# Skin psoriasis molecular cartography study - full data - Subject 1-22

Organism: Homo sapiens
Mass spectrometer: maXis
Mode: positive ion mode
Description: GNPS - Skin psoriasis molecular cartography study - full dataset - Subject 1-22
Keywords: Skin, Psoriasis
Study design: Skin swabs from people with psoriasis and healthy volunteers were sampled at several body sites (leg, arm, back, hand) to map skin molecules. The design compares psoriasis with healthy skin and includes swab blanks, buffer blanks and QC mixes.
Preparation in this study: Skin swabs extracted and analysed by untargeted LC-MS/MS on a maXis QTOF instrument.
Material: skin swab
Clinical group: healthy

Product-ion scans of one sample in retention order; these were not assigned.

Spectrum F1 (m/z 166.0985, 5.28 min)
     peak_mz       I(rel)
    124.0857           36
    162.0079           16
    166.0981          100

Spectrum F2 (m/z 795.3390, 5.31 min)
     peak_mz       I(rel)
    117.0902            5
    177.0529            4
    241.1320            3
    267.1233            4
    289.1070            3
    305.1544            3
    353.2081            3
    393.2933            4
    409.1596          100
    410.1659           34
    411.1677           13
    435.1274            3
    542.1050            4
    553.0511            5
    737.2554            3
    737.2969            4
    738.2628            4
    746.3081            3

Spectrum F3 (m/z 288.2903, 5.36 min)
     peak_mz       I(rel)
    124.0866           34
    169.0476           24
    188.0616           17
    220.0263           15
    231.1444            5
    240.2686           29
    245.0942           20
    251.9799           31
    252.2084           31
    270.2825           71
    271.2895           22
    286.2799           15
    288.2865          100

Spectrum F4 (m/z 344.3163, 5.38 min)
     peak_mz       I(rel)
    149.0925            9
    225.2197           24
    243.2593           13
    256.0794            9
    277.2805            9
    278.2779           13
    291.2626           19
    304.1865           10
    306.2830           33
    308.2957          100
    309.2752            9
    309.3013           17
    310.2913           11
    326.2540            9
    326.3208           19
    327.2085           12
    342.2896           10
    344.3121           59

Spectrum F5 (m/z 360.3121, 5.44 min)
     peak_mz       I(rel)
    139.1118           36
    167.0740           50
    170.0799           22
    255.2321          100
    256.2378           17
    299.2151           49
    321.1508           22
    341.1331           31
    341.2663           27
    343.1975           34
    349.2144           29

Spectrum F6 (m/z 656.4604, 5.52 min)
     peak_mz       I(rel)
     87.0466           15
    127.0742           13
    167.0665           14
    184.0724           18
    253.0085           15
    253.2657           19
    270.1679           17
    275.1502           15
    282.2772          100
    283.2826           22
    300.2842           71
    301.2938           40
    353.9514           14
    361.1920           14
    467.2241           17
    572.1180           15
    601.0109           13
    653.4055           14

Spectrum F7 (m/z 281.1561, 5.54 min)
     peak_mz       I(rel)
    109.0992           83
    215.9058           13
    219.1755          100
    220.1758           29
    220.9372           27
    221.1093           33
    252.2734           43
    261.0425           35
    265.2401           38
    279.1290           28
    279.1951           57
    281.1532           75

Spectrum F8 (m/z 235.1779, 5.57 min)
     peak_mz       I(rel)
     86.0958           21
     99.9853            4
    125.0266            4
    149.9351            3
    190.9697            4
    212.9907            5
    235.1805          100

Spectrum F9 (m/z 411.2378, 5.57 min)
     peak_mz       I(rel)
     93.0697           18
     98.0621           17
    109.0620           20
    133.0857           21
    191.0968           18
    207.1392           16
    215.1299           15
    229.0399           18
    288.9423           20
    322.2047           14
    323.2126           16
    335.8202           24
    341.8895           19
    355.9879           16
    377.1792           17
    392.2501           13
    393.1735           18
    411.2329          100

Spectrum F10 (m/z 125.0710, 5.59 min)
     peak_mz       I(rel)
    124.0372           11
    124.0889          100
    125.0322           33
    125.0765            8

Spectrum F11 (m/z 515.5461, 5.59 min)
     peak_mz       I(rel)
    163.1075            9
    175.1510           17
    186.1267           17
    221.0726            8
    231.1165           12
    253.0372            9
    258.2771          100
    259.2969           14
    260.2739           11
    264.9962            7
    307.1946           10
    352.3281            9
    357.2458            9
    387.2527            8
    431.0303            7
    498.3063           11
    513.3599            7
    515.5491           30

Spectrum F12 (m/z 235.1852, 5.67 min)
     peak_mz       I(rel)
     86.0960          100
    152.9479           18
    167.0982           18
    179.0674           44
    206.9800           33
    221.1029           19
